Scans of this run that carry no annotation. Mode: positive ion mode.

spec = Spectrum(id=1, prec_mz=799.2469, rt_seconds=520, data={59.0613: 61, 59.0705: 28, 184.0731: 82, 217.0160: 143, 217.0335: 20, 411.0478: 279, 515.3705: 31, 587.0456: 33, 587.0850: 44, 605.0508: 33, 605.0778: 55, 758.5856: 37, 781.0647: 50, 781.5429: 13, 781.5764: 25, 782.5947: 25, 799.2471: 1000})

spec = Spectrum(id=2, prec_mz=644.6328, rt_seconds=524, data={250.2557: 14, 250.2691: 14, 252.2671: 51, 264.2682: 283, 268.2678: 22, 278.2804: 94, 282.2819: 61, 296.2958: 82, 626.6392: 34, 644.6239: 1000})

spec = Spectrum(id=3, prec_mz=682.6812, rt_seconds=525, data={59.0626: 124, 264.2705: 141, 265.2708: 102, 553.3304: 42, 589.6102: 57, 601.6186: 63, 619.6227: 857, 637.5959: 38, 637.6341: 380, 647.5758: 49, 658.6086: 154, 665.4563: 125, 682.6821: 1000})

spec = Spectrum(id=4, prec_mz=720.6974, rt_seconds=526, data={59.0635: 65, 135.1193: 10, 184.0801: 14, 287.2715: 7, 317.2074: 10, 335.2256: 9, 369.3487: 114, 579.5093: 35, 579.5346: 101, 644.6220: 11, 644.6437: 20, 703.4789: 19, 703.5504: 12, 703.5729: 11, 720.6978: 1000})

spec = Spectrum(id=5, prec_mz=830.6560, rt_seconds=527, data={116.9675: 51, 184.0732: 1000, 185.0760: 132, 195.0357: 672})

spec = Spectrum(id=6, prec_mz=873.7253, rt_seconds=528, data={59.0627: 35, 116.9704: 31, 184.0723: 75, 195.0353: 583, 237.0782: 42, 815.7003: 371, 873.7239: 1000})

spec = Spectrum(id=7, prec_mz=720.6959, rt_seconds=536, data={59.0642: 74, 147.1141: 45, 161.1262: 60, 184.0709: 109, 369.3509: 738, 579.5394: 333, 660.5457: 108, 703.5685: 97, 720.6910: 1000})

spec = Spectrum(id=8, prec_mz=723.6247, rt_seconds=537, data={59.0657: 107, 369.3604: 297, 370.3524: 89, 579.3593: 112, 580.3381: 112, 580.3586: 223, 632.6465: 155, 672.5905: 200, 672.6221: 515, 672.6471: 240, 706.5067: 1000, 723.6285: 303})

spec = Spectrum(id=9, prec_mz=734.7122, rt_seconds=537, data={59.0627: 61, 184.0665: 25, 184.0776: 114, 384.9978: 96, 437.3799: 38, 463.3818: 106, 573.4861: 51, 609.2885: 30, 635.6558: 62, 658.6316: 47, 734.7100: 1000})

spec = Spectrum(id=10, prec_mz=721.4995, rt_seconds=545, data={59.0628: 934, 59.0741: 203, 184.0699: 180, 335.2193: 121, 369.3608: 254, 370.3651: 255, 397.2689: 791, 580.5289: 638, 634.6456: 1000})

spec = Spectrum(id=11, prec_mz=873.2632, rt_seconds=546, data={59.0624: 93, 184.0695: 25, 195.0317: 55, 573.4476: 89, 603.5322: 15, 855.7201: 36, 873.2704: 1000})

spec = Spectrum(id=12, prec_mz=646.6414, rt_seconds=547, data={264.2668: 112, 266.2832: 31, 278.2834: 251, 282.2788: 14, 292.2934: 16, 292.3103: 14, 296.2982: 44, 369.3543: 27, 370.3531: 22, 628.6383: 91, 629.5933: 14, 646.6472: 1000})

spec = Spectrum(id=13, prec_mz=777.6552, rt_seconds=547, data={59.0624: 43, 184.0683: 51, 660.6806: 355, 709.3812: 1000})

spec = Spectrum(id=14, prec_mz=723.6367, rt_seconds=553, data={59.0629: 155, 59.0722: 38, 551.3251: 40, 564.4923: 82, 705.6731: 23, 706.5045: 31, 723.6343: 1000})

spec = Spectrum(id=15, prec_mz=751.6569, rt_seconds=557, data={59.0627: 76, 365.1398: 11, 549.2589: 13, 691.5506: 45, 709.3690: 30, 710.3730: 61, 710.4099: 91, 734.5131: 62, 751.6564: 1000})

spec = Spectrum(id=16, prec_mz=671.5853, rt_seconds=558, data={161.1325: 73, 257.2176: 58, 273.2557: 47, 369.3531: 1000, 636.6099: 203, 671.5761: 738})

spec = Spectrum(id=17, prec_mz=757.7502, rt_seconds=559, data={100.1133: 305, 184.0715: 62, 337.2437: 102, 338.2476: 102, 355.2470: 66, 356.2562: 25, 397.2975: 36, 398.2902: 16, 696.5601: 22, 697.5867: 325, 715.5651: 22, 715.6029: 33, 757.7431: 1000})

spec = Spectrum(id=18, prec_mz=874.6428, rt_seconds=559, data={195.0368: 52, 217.0173: 410, 680.6205: 910, 857.7311: 49, 874.6487: 1000})

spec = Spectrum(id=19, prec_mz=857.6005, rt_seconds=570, data={116.9686: 30, 184.0726: 121, 195.0354: 657, 601.5217: 32, 762.5172: 28, 762.5340: 46, 774.5652: 42, 792.5421: 30, 854.8893: 35, 857.6017: 1000})

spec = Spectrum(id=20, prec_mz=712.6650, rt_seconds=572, data={411.3474: 88, 439.3791: 1000, 467.4102: 462, 495.4400: 446, 523.4728: 340, 551.5044: 382, 579.5338: 42})

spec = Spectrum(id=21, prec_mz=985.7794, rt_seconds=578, data={59.0654: 1000, 88.0721: 153, 649.5179: 829, 657.4235: 834, 673.5371: 422, 769.6444: 903})

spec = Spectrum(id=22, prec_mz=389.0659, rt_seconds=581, data={116.9684: 275, 134.9780: 43, 195.0359: 1000, 371.0547: 172, 389.0648: 78})

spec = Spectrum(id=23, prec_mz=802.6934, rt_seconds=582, data={184.0727: 60, 264.2683: 73, 502.4956: 53, 503.4109: 37, 505.4189: 61, 507.4485: 30, 520.5129: 18, 522.5271: 38, 529.4079: 18, 535.4756: 21, 545.4644: 23, 547.4760: 41, 573.4886: 44, 575.4949: 16, 601.5173: 108, 784.7537: 397, 785.6585: 20, 802.6862: 1000})

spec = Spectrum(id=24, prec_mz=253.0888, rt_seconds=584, data={59.0636: 390, 116.9683: 631, 134.9787: 46, 195.0372: 1000, 253.0927: 118})

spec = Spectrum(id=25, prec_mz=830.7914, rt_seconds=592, data={184.0751: 52, 261.2221: 75, 531.4363: 170, 533.4536: 1000, 535.4713: 686, 545.4547: 269, 547.4694: 176, 548.5444: 55, 550.5554: 70, 557.4586: 106, 559.4701: 442, 561.4882: 108, 571.4719: 355, 573.4878: 248, 575.5057: 140, 585.4871: 226, 587.5007: 140, 599.5019: 469, 795.6827: 44, 812.7936: 70, 813.6981: 520})

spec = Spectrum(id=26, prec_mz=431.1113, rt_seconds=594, data={116.9693: 157, 195.0364: 587, 237.0820: 1000, 431.1146: 149})

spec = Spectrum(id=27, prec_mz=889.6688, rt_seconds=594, data={573.4911: 19, 574.4871: 13, 575.4969: 17, 576.4994: 16, 577.5132: 16, 578.5135: 17, 590.4862: 8, 601.5192: 76, 602.5221: 130, 603.5290: 16, 604.5378: 15, 872.7172: 9, 872.7552: 11, 889.6674: 1000})

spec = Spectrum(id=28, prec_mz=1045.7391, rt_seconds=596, data={116.9710: 61, 195.0357: 913, 1045.7385: 1000})

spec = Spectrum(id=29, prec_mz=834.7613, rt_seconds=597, data={59.0626: 1000, 60.0648: 49, 184.0743: 355, 523.4771: 64, 577.5110: 94, 589.4912: 71, 651.5264: 75, 775.5186: 68, 797.6596: 83, 816.8107: 56, 817.6545: 56, 817.6946: 621, 832.0450: 112})

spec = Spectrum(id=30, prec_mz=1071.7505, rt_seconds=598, data={116.9679: 43, 195.0358: 1000, 1071.7568: 936})

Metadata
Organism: Homo sapiens
Sample: method: positive mode; time: 3 months; material: serum; treatment: aromatase inhibitor therapy; clinical group: stopped therapy within 6 months due to arthralgia
Data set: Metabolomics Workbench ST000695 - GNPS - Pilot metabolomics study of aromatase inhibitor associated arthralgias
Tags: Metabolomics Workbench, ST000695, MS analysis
